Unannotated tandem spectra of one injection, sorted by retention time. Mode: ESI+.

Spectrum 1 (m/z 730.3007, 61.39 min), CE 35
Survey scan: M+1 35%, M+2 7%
274.121|25.83
582.384|98.39
583.367|40.11
600.296|97.75
601.404|30.20
646.405|21.66
676.369|15.04
694.295|16.27
711.688|26.20
712.368|100.00

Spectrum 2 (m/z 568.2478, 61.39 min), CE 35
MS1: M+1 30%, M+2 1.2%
277.306|5.98
295.291|7.57
318.193|8.35
403.279|13.26
406.240|7.05
421.238|51.17
439.153|44.14
475.359|9.25
493.226|13.95
550.254|100.00

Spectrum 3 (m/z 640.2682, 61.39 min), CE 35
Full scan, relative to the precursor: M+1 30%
217.028|19.75
218.091|6.04
253.062|11.83
318.213|10.66
346.205|9.13
406.283|19.21
475.366|72.71
493.282|55.03
621.595|10.96
622.460|100.00

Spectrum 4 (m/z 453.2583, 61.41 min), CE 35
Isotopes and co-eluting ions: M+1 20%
404.281|23.52
435.351|100.00
436.146|8.28

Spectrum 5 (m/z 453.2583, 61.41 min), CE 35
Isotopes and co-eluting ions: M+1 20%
404.255|23.50
405.374|5.24
435.390|100.00
436.360|31.45

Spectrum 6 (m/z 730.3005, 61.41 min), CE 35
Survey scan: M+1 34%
274.066|21.97
421.232|9.58
582.357|48.58
583.400|25.22
600.346|46.83
601.329|16.85
646.361|19.76
676.270|10.74
694.247|15.45
712.172|100.00

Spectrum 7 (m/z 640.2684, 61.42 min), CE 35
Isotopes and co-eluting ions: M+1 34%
217.027|19.20
253.149|12.55
318.267|11.19
346.194|8.85
406.368|17.41
475.288|64.36
492.851|14.95
493.467|44.36
621.596|11.37
622.372|100.00

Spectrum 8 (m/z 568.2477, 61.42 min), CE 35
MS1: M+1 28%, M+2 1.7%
295.226|9.88
318.207|8.19
403.330|20.19
406.240|7.60
421.274|56.10
439.150|44.63
475.316|11.07
493.275|16.74
549.653|17.58
550.297|100.00

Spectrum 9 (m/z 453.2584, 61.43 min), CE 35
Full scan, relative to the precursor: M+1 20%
403.813|6.67
404.437|17.87
435.321|100.00
436.183|7.76

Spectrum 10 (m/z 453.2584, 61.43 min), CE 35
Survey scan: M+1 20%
404.196|24.18
405.295|6.50
435.311|100.00
436.294|41.65

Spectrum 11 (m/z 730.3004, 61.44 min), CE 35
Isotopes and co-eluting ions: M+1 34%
274.080|19.74
421.305|9.18
582.405|43.04
583.369|16.14
600.339|43.26
601.351|14.16
646.259|24.07
676.318|11.16
694.268|17.61
712.211|100.00

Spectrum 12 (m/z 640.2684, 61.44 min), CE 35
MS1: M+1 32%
217.042|15.67
235.074|6.39
253.022|10.19
318.245|7.25
346.122|8.11
406.403|13.40
475.296|60.50
492.855|9.67
493.477|36.77
622.327|100.00

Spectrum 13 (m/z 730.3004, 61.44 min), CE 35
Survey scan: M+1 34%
238.071|9.00
274.067|25.05
421.358|12.67
439.058|9.11
583.403|16.49
601.347|14.50
646.309|24.18
676.316|11.27
694.292|16.33
712.297|100.00

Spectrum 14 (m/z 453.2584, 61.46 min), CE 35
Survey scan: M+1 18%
404.285|21.15
435.342|100.00
436.353|5.71

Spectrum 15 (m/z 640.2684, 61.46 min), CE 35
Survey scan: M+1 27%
217.102|15.76
235.036|5.80
253.025|12.60
318.191|8.19
346.157|9.59
406.332|17.43
475.280|63.87
493.238|52.83
621.425|5.71
622.401|100.00

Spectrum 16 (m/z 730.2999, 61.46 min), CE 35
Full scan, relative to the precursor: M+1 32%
274.073|24.55
421.230|12.24
582.391|38.96
583.382|16.08
600.361|36.08
601.450|12.40
646.377|28.20
694.208|20.21
711.746|24.40
712.349|100.00

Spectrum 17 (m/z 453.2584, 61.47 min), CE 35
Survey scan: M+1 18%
404.305|18.55
405.316|5.80
435.323|100.00
436.299|39.58

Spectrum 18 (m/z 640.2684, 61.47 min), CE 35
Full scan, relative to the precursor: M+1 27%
217.047|13.88
218.100|7.44
253.144|11.69
406.247|15.71
475.311|58.69
476.322|14.78
493.310|43.26
494.331|10.25
622.386|100.00
623.434|21.75

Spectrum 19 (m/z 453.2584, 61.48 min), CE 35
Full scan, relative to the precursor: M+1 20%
404.384|21.24
435.303|100.00
436.210|7.77

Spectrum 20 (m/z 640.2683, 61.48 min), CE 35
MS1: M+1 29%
217.036|16.04
218.100|6.07
253.083|11.47
289.214|5.01
318.206|7.01
346.211|6.25
406.276|16.83
475.305|64.50
493.229|52.25
622.292|100.00

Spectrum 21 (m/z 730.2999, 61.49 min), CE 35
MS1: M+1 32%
274.073|29.83
421.317|13.60
582.423|22.47
583.390|16.21
600.362|24.18
646.273|34.18
676.322|16.43
694.242|28.52
711.858|36.87
712.476|100.00

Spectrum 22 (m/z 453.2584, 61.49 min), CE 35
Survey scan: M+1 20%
404.192|22.58
405.334|10.84
435.374|100.00
436.286|64.01
437.291|4.26

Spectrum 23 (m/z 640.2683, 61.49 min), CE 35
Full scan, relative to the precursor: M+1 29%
217.094|18.43
253.052|11.58
346.164|9.30
406.324|15.73
475.337|60.35
476.357|15.19
493.279|51.46
494.372|10.27
622.344|100.00
623.458|29.69

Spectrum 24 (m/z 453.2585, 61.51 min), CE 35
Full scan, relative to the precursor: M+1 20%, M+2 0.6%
404.197|20.79
435.317|100.00
436.184|7.24

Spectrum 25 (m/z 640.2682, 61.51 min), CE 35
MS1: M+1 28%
217.028|14.69
217.994|6.27
235.114|6.79
253.124|12.06
318.222|9.11
346.209|7.35
406.280|18.27
475.295|67.24
493.213|51.46
622.327|100.00

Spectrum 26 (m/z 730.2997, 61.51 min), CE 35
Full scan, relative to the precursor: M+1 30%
238.148|8.19
274.109|18.91
421.175|10.56
582.401|17.65
583.394|8.60
600.336|15.43
646.278|19.84
676.421|8.36
694.483|13.04
712.339|100.00

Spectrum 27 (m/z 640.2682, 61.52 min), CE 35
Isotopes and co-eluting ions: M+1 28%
217.077|19.95
253.074|13.34
346.190|9.36
406.325|18.24
475.286|62.35
476.394|13.62
493.298|46.63
494.348|9.96
622.375|100.00
623.381|22.95

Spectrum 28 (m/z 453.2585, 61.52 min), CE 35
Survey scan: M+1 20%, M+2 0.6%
404.238|22.20
405.239|8.16
435.379|100.00
436.332|43.55

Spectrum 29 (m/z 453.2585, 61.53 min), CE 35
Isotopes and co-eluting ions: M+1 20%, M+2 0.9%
404.273|20.75
435.292|100.00
436.188|7.76

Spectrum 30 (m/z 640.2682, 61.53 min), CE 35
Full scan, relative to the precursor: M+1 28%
217.063|14.01
218.110|5.97
253.211|10.51
318.196|10.06
346.239|7.46
406.342|16.39
474.746|7.01
475.373|54.35
493.268|47.85
622.300|100.00

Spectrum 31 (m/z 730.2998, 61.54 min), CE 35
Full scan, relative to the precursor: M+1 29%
238.144|7.84
274.099|20.62
421.272|9.97
439.030|6.98
582.392|16.48
600.315|17.38
646.405|19.79
676.354|10.22
694.324|14.79
712.245|100.00

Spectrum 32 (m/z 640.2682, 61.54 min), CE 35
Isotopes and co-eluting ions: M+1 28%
217.064|17.04
253.116|14.42
318.193|8.28
406.212|17.37
475.334|60.11
476.369|13.85
493.284|48.49
494.404|11.43
622.329|100.00
623.457|26.39

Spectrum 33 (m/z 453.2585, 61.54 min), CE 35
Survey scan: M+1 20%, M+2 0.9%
404.300|18.43
405.328|5.97
435.356|100.00
436.316|37.48

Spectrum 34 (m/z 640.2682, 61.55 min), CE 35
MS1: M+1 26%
217.066|17.68
253.172|10.94
275.138|5.61
318.209|8.32
346.151|6.37
406.294|20.10
475.281|64.89
493.257|50.93
604.377|6.56
622.328|100.00

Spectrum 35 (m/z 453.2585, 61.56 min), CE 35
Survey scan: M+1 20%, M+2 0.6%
403.493|4.28
404.375|19.67
435.364|100.00
436.281|6.33

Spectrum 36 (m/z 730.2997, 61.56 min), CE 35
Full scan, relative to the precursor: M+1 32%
238.130|7.83
274.058|20.83
421.251|9.83
439.237|5.98
582.445|14.10
600.320|12.52
646.414|21.83
676.312|12.21
694.488|12.08
712.209|100.00

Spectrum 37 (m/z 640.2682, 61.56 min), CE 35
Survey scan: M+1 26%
217.119|19.29
253.153|13.65
318.224|11.55
406.246|16.22
475.320|58.01
476.333|12.63
493.307|52.00
494.365|10.44
622.371|100.00
623.359|26.10

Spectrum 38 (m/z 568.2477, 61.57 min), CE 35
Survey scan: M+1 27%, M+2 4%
318.387|4.62
403.284|11.51
406.269|7.65
421.244|100.00
438.508|4.65
439.275|13.56
475.352|5.02
493.462|7.60
549.410|6.38
550.308|49.22

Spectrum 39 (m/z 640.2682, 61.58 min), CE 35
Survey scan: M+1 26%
217.108|17.20
235.069|5.43
253.113|12.13
318.163|9.84
346.119|8.01
406.243|17.96
475.292|62.21
493.409|47.85
578.488|5.19
622.312|100.00

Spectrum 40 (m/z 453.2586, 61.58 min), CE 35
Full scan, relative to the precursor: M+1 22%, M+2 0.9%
404.260|18.57
435.314|100.00
436.199|6.17

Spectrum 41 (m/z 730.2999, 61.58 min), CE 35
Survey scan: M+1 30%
238.088|7.79
256.033|5.44
274.058|21.02
421.296|8.09
582.403|14.86
600.336|13.62
646.316|23.45
676.282|10.74
694.345|14.05
712.255|100.00

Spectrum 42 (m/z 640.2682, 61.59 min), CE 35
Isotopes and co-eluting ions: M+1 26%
217.030|17.54
253.072|14.28
318.244|8.38
406.288|13.87
475.351|58.11
476.338|10.11
493.292|44.80
494.288|9.42
622.363|100.00
623.399|21.07

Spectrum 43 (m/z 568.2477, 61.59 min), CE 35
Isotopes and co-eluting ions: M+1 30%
274.227|3.04
277.147|3.36
318.163|5.16
403.253|7.35
406.358|6.04
421.214|100.00
439.238|10.73
475.376|3.60
493.228|9.42
550.232|40.70

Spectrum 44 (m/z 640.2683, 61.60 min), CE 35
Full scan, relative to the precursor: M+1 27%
217.098|16.04
253.092|13.51
289.112|5.46
318.385|7.55
346.227|8.58
406.357|18.75
475.280|68.99
492.587|6.51
493.323|49.15
622.314|100.00

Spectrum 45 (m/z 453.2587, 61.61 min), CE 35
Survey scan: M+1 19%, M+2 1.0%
404.278|19.32
435.348|100.00
436.215|6.99

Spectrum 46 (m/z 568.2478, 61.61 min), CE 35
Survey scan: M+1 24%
277.220|3.20
318.199|3.66
403.383|7.04
406.368|4.30
421.276|100.00
439.247|10.31
475.331|4.33
493.207|9.50
549.517|4.75
550.414|31.15

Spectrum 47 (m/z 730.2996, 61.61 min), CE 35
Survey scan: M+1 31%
274.066|20.95
421.388|10.84
439.180|8.06
582.442|17.16
600.303|18.52
646.265|24.98
676.300|13.64
694.286|18.21
711.651|15.78
712.331|100.00

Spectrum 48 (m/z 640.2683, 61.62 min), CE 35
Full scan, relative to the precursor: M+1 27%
217.085|17.50
253.148|15.15
318.171|10.94
406.340|18.41
475.307|58.89
476.362|12.12
493.326|55.18
494.423|9.58
622.376|100.00
623.422|28.74

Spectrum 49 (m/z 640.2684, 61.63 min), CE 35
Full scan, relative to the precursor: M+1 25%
217.067|14.95
218.053|5.56
253.106|11.15
318.124|5.85
406.384|14.36
474.731|6.71
475.356|49.15
492.599|6.84
493.366|47.09
622.364|100.00

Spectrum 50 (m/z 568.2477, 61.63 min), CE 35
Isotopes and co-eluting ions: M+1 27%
318.279|3.19
403.304|4.34
406.272|4.07
421.285|100.00
438.651|4.07
439.273|8.49
475.400|3.28
493.239|9.78
549.602|4.44
550.310|27.71

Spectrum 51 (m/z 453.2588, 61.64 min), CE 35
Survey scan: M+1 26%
404.292|19.47
435.346|100.00
436.211|6.40

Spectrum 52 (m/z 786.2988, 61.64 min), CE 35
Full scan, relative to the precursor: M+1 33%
274.183|17.79
279.309|15.94
361.199|11.68
362.125|5.16
379.143|100.00
490.270|71.58
508.280|88.28
657.386|57.52
767.505|4.18
768.376|30.54

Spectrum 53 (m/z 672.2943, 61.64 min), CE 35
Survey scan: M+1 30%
216.104|45.56
234.109|55.86
275.263|31.49
277.177|27.71
318.223|16.11
378.233|25.54
403.212|56.15
421.341|66.65
653.847|25.98
654.506|100.00

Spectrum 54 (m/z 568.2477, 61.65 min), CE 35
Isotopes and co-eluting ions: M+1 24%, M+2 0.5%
318.210|4.07
403.308|5.72
406.367|5.70
421.283|100.00
439.196|12.16
475.352|3.40
493.266|10.63
550.268|27.08

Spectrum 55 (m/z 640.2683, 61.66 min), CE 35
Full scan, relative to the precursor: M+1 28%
217.131|15.41
253.147|13.28
289.119|5.39
318.224|9.33
346.225|10.67
406.246|19.34
475.286|70.36
493.210|62.16
621.752|13.06
622.382|100.00

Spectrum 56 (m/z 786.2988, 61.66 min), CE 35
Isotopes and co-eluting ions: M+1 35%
274.172|16.50
279.235|18.32
361.216|13.84
362.196|6.38
379.198|100.00
490.268|68.70
508.203|85.64
656.667|9.10
657.462|52.39
768.317|37.01

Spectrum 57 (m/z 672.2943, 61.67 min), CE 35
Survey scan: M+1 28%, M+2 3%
216.050|39.14
234.010|44.63
275.195|22.06
277.237|21.18
378.334|23.27
402.782|9.61
403.399|33.81
421.372|51.17
653.735|12.17
654.429|100.00

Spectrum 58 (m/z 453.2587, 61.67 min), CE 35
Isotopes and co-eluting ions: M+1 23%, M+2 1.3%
404.363|19.60
435.319|100.00
436.282|6.36

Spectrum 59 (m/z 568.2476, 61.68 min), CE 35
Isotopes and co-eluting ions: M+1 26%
181.043|3.00
318.319|3.69
403.314|5.03
406.306|4.22
421.287|100.00
439.209|8.91
493.416|7.31
549.785|4.10
550.436|24.26

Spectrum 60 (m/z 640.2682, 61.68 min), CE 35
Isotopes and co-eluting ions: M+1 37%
217.030|16.38
218.050|6.14
253.128|10.50
289.109|4.92
318.244|8.13
346.305|7.87
406.239|18.87
475.320|55.62
493.379|48.34
622.310|100.00

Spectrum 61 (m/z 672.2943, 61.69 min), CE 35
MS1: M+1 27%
216.046|39.79
234.090|44.85
275.258|28.83
277.250|17.86
318.245|11.57
332.329|11.08
378.224|24.52
403.204|54.54
421.250|52.78
654.370|100.00

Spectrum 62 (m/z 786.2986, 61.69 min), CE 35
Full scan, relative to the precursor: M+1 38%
274.151|16.05
279.273|14.37
361.252|14.38
379.163|100.00
490.278|68.55
508.194|79.44
656.781|12.44
657.391|41.65
742.465|4.25
768.467|29.69

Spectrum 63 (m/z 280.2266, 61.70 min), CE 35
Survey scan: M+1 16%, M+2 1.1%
83.043|3.38
83.932|58.15
95.047|5.98
97.072|4.33
109.111|8.87
123.073|7.67
179.121|21.62
197.142|100.00
262.266|10.55

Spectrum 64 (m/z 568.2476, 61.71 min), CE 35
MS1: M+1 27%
274.133|3.39
277.188|3.22
318.196|3.36
403.323|6.60
406.301|4.70
421.268|100.00
439.296|8.82
475.381|3.50
493.313|7.89
550.261|34.69

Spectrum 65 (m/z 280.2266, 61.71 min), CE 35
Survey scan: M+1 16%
83.913|54.69
95.043|5.05
97.098|3.13
109.087|9.23
123.091|8.05
179.152|19.30
197.123|100.00
262.190|11.21

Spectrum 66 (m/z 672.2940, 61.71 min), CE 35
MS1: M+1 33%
216.027|38.16
234.100|39.38
275.152|20.01
277.276|20.19
318.275|12.60
378.227|29.13
403.210|44.73
421.286|53.81
653.582|11.82
654.421|100.00

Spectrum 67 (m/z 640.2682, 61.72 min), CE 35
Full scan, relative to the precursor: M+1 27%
217.016|18.23
253.179|12.92
318.340|10.36
346.276|9.41
406.393|15.42
475.279|80.37
492.837|18.93
493.452|47.90
621.804|23.94
622.413|100.00

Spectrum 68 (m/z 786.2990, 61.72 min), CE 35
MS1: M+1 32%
274.150|19.38
279.163|17.91
361.134|13.96
379.191|100.00
490.296|75.00
507.713|18.35
508.324|68.51
657.344|48.51
767.580|6.54
768.444|35.13

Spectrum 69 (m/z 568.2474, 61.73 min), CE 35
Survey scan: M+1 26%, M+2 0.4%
181.011|3.55
403.283|7.18
406.293|6.75
421.298|100.00
439.266|10.26
475.345|4.33
493.356|7.73
549.623|3.96
550.328|29.39

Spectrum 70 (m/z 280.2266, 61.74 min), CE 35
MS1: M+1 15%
83.956|56.74
95.016|5.64
97.065|3.07
109.022|8.23
123.078|7.65
179.229|23.97
197.127|100.00
262.265|8.81

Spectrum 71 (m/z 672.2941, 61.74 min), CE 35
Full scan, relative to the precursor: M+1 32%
215.997|46.04
234.080|51.71
275.226|30.08
277.184|27.64
332.168|15.09
378.264|32.42
403.286|56.05
421.293|80.32
653.885|37.55
654.554|100.00

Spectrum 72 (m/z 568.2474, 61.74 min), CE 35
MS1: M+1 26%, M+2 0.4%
181.048|4.23
403.270|6.57
406.329|5.06
421.279|100.00
422.359|20.25
439.166|15.09
475.319|4.21
493.261|7.48
550.310|34.59
551.344|7.34

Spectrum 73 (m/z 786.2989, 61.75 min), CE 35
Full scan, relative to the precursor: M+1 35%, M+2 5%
274.184|17.08
279.205|17.92
361.177|13.40
379.171|100.00
490.250|80.47
508.256|88.18
656.585|11.33
657.464|58.45
767.694|9.52
768.435|28.05

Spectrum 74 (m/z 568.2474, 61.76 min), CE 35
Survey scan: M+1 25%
181.024|3.47
274.131|3.05
318.211|5.02
403.301|8.09
406.311|7.92
421.279|100.00
439.337|10.11
475.463|4.74
493.271|7.74
550.274|43.97

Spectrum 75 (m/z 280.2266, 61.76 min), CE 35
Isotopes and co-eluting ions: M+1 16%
83.930|53.81
95.021|6.27
97.046|4.04
109.069|6.49
123.067|5.74
179.184|16.11
197.197|100.00
262.197|10.87

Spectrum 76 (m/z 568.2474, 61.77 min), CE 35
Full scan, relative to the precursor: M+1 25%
318.225|5.54
403.349|9.67
406.304|8.61
421.273|100.00
422.373|27.81
439.140|14.90
475.288|5.29
493.248|6.71
550.318|44.43
551.414|12.40

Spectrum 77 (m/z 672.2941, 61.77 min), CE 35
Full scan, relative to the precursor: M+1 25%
216.066|34.55
234.152|44.78
275.155|27.15
277.282|18.23
318.244|11.67
378.256|27.27
403.350|37.38
421.316|54.64
653.503|10.46
654.398|100.00

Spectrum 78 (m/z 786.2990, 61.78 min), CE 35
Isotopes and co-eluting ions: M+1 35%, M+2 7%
274.126|17.98
279.278|17.61
361.188|13.39
379.135|100.00
490.214|69.97
508.229|75.68
639.406|8.95
657.386|53.61
767.671|10.04
768.464|28.47

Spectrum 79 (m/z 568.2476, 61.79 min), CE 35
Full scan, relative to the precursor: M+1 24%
275.212|5.14
277.158|5.45
318.233|6.09
403.254|16.76
406.343|13.16
421.234|100.00
439.174|12.92
475.358|10.05
493.324|10.20
550.226|69.29

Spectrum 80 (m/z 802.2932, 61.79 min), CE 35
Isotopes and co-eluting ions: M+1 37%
580.294|12.42
598.346|5.07
654.638|13.24
655.379|100.00
672.417|10.11
673.352|40.94
727.424|9.28
784.405|7.24

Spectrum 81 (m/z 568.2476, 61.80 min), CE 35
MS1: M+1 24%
277.239|8.77
318.226|8.97
403.230|18.12
406.263|18.54
421.292|100.00
422.322|23.38
439.108|15.50
475.340|11.01
550.320|83.74
551.295|17.80

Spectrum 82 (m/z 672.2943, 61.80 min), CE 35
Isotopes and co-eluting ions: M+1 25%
216.091|39.62
234.139|46.92
275.114|28.47
277.134|21.51
318.254|14.48
378.323|29.37
403.208|47.41
421.338|54.44
653.795|27.64
654.435|100.00

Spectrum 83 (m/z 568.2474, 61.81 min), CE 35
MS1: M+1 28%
180.961|8.28
277.305|10.24
318.275|10.03
403.300|20.13
406.243|13.39
421.193|78.61
439.272|7.67
475.441|11.96
493.377|7.63
550.240|100.00

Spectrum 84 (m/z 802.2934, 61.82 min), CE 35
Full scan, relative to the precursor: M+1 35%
580.247|11.22
598.394|4.25
655.348|100.00
672.478|5.09
673.370|39.60
727.530|5.62
784.481|5.15

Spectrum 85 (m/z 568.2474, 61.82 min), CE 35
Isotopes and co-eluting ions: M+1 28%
181.026|9.97
277.225|10.21
403.270|23.66
406.293|17.38
421.298|75.39
422.364|16.53
439.176|10.74
475.332|13.87
550.284|100.00
551.370|29.35

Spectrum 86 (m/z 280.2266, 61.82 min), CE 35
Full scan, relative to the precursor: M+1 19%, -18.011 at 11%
83.882|52.78
94.982|6.35
97.005|4.25
108.950|7.81
123.025|7.35
179.097|20.00
197.111|100.00
262.212|13.05

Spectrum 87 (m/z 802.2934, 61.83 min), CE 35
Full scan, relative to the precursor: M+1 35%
580.317|10.54
581.320|4.84
598.315|4.57
655.383|100.00
656.377|36.79
673.360|45.39
674.426|12.98
727.302|10.26
728.402|3.60
784.382|5.77

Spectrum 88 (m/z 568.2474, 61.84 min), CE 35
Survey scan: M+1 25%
181.053|8.39
275.205|10.72
277.102|13.67
318.296|10.42
403.321|28.54
406.353|18.40
421.374|50.44
475.402|20.34
549.647|15.50
550.312|100.00

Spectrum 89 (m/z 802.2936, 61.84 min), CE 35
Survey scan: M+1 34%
580.286|11.27
598.288|4.46
655.349|100.00
672.416|3.94
673.340|36.01
727.246|9.13
784.471|4.82

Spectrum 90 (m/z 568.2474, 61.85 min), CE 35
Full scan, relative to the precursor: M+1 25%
180.956|9.84
275.156|9.81
277.204|9.07
318.253|11.51
403.324|24.41
406.301|20.13
421.269|48.17
475.300|14.76
550.287|100.00
551.324|28.83

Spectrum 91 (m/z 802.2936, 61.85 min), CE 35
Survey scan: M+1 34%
580.371|10.41
581.375|3.27
598.334|4.59
655.409|100.00
656.381|27.59
673.362|45.46
674.339|9.86
727.346|9.52
784.346|5.75

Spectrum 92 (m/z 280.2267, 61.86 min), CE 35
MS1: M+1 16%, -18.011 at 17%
83.899|53.81
95.028|6.27
97.111|3.98
109.036|8.87
123.004|5.39
179.180|20.35
197.185|100.00
262.275|22.60

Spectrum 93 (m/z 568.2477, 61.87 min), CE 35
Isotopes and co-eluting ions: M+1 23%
181.010|8.42
274.094|6.18
275.233|9.27
277.305|10.14
318.275|10.40
403.223|27.88
406.233|21.15
421.334|34.01
475.354|15.43
550.263|100.00

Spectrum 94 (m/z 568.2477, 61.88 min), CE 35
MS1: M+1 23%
180.982|10.14
275.156|12.06
277.217|10.45
318.221|11.91
403.283|22.03
406.295|15.93
421.300|30.79
475.365|14.78
550.316|100.00
551.314|23.62

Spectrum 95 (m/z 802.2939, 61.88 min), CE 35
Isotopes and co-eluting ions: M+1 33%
580.349|11.35
598.279|5.02
654.702|11.05
655.386|100.00
672.648|4.80
673.341|39.28
727.305|10.10
784.305|7.59

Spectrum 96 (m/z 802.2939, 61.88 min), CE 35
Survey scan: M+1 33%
580.333|9.82
581.316|5.31
598.294|4.15
655.365|100.00
656.397|39.70
673.341|45.92
674.333|14.97
727.284|9.56
728.419|3.84
784.379|5.26

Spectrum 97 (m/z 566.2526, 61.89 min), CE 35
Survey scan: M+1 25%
179.032|6.18
273.156|10.15
275.293|9.25
316.279|12.49
401.275|24.10
404.357|17.82
419.284|32.35
437.254|6.86
473.449|13.85
548.337|100.00

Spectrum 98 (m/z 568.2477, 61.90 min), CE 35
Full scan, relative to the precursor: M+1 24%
181.038|8.63
235.079|5.86
275.194|10.04
277.151|10.22
318.222|11.87
403.257|22.34
406.229|18.75
421.327|22.61
475.332|15.86
550.273|100.00

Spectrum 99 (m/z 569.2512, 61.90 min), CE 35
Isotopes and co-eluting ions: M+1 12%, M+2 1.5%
181.063|10.55
275.178|10.64
277.150|9.07
318.203|9.88
403.259|24.38
406.237|19.01
421.249|31.79
475.302|13.92
550.262|100.00
551.425|24.94

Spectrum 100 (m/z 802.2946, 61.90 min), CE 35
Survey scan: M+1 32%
580.272|12.41
598.450|4.00
655.364|100.00
673.271|39.38
727.304|10.06
784.413|5.39

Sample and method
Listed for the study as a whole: Petroselinum crispum, blank sample
Acquired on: LTQ-FT (Thermo Fisher Scientific)
This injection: treatment: cultivation shelf grown, 34S labeled; tissue: root; organism: Petroselinum crispum; cultivar: Paramount
Study: LC-MS analysis of parsley
